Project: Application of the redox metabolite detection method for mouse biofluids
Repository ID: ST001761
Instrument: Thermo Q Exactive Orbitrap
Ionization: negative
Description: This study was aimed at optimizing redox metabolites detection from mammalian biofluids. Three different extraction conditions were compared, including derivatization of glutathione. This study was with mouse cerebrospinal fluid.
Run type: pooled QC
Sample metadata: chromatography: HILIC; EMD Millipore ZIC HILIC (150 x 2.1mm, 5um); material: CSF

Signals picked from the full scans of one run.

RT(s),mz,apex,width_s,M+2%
623,220.937,4.0e4,12,-
623,86.025,2.3e4,13,-
625,129.092,1.4e5,105,-
625,103.004,3.9e4,24,-
625,197.959,2.7e4,15,-
625,336.900,2.4e4,10,-
628,96.978,8.6e4,20,-
628,133.087,6.8e4,63,-
628,183.103,3.3e4,78,-
628,114.020,2.6e4,26,-
628,352.895,2.3e4,5,-
628,188.955,2.2e4,26,-
630,198.987,2.9e4,26,-
632,395.971,2.6e5,8,-
632,105.020,1.5e5,33,-
632,396.962,1.3e5,7,-
632,306.987,1.3e5,7,-
632,138.020,1.1e5,184,-
632,257.982,6.0e4,8,-
632,190.036,2.7e4,9,-
634,128.997,1.4e5,46,-
634,334.898,4.6e4,27,-
634,400.870,3.6e4,20,-
634,134.974,3.1e4,101,-
634,134.961,2.4e4,18,-
634,434.845,2.3e4,5,-
636,200.175,5.4e4,281,-
636,211.135,2.6e4,66,-
639,133.015,7.2e4,18,-
639,93.019,3.1e4,11,-
641,122.968,1.2e5,59,-
641,115.040,1.0e5,75,-
641,298.915,4.4e4,32,-
641,276.932,3.7e4,98,-
641,125.901,2.3e4,39,-
641,394.853,2.3e4,28,-
645,313.932,7.1e4,88,-
645,157.051,2.4e4,68,-
647,161.046,3.9e4,35,-
647,96.985,2.9e4,88,-
647,155.947,2.9e4,120,-
647,187.062,2.6e4,72,-
650,121.030,3.0e5,20,-
650,89.025,2.5e5,24,-
650,76.970,2.4e5,33,-
650,173.010,1.7e5,28,-
650,128.036,1.6e5,73,-
650,93.035,1.1e5,39,-
650,406.904,4.8e4,23,-
650,250.980,3.9e4,15,-
650,159.103,2.3e4,63,-
651,350.928,3.7e4,20,-
652,228.997,3.0e5,18,-
652,179.057,1.9e5,22,-
652,206.990,1.1e5,22,-
652,290.972,7.8e4,21,-
652,356.945,6.1e4,21,-
652,284.955,5.6e4,19,-
652,459.003,5.3e4,13,-
652,437.021,4.9e4,12,-
652,332.064,4.9e4,18,-
652,480.985,4.8e4,13,-
652,578.963,3.9e4,21,-
652,228.206,3.8e4,9,-
652,312.173,3.1e4,27,-
652,309.175,2.6e4,8,-
652,107.935,2.5e4,26,-
652,313.005,2.4e4,7,-
652,201.003,2.3e4,15,-
652,168.013,2.3e4,9,-
653,310.990,2.3e4,13,-
654,86.000,1.9e5,39,-
654,157.012,1.7e5,18,-
654,268.978,4.2e4,18,-
654,268.990,3.1e4,27,-
656,135.946,4.9e4,53,-
656,228.985,3.9e4,17,-
656,262.973,2.8e4,20,-
656,199.135,2.5e4,120,-
656,308.970,2.5e4,19,-
661,96.978,8.4e4,20,-
661,251.016,6.0e4,13,-
661,188.021,2.4e4,24,-
661,104.036,2.3e4,13,-
663,89.025,2.2e5,9,-
663,154.948,1.9e5,177,-
663,100.986,1.9e5,9,-
663,101.061,1.6e5,26,-
663,117.019,1.3e5,26,-
663,105.019,1.0e5,26,-
663,87.009,9.4e4,96,-
663,155.072,3.3e4,68,-
667,96.009,2.3e4,107,-
671,89.024,2.3e5,18,-
671,165.020,2.3e5,66,-
671,90.971,2.2e5,26,-
671,100.986,2.0e5,18,-
671,156.943,2.0e5,22,-
671,87.045,1.3e5,26,-
671,121.041,2.8e4,31,-
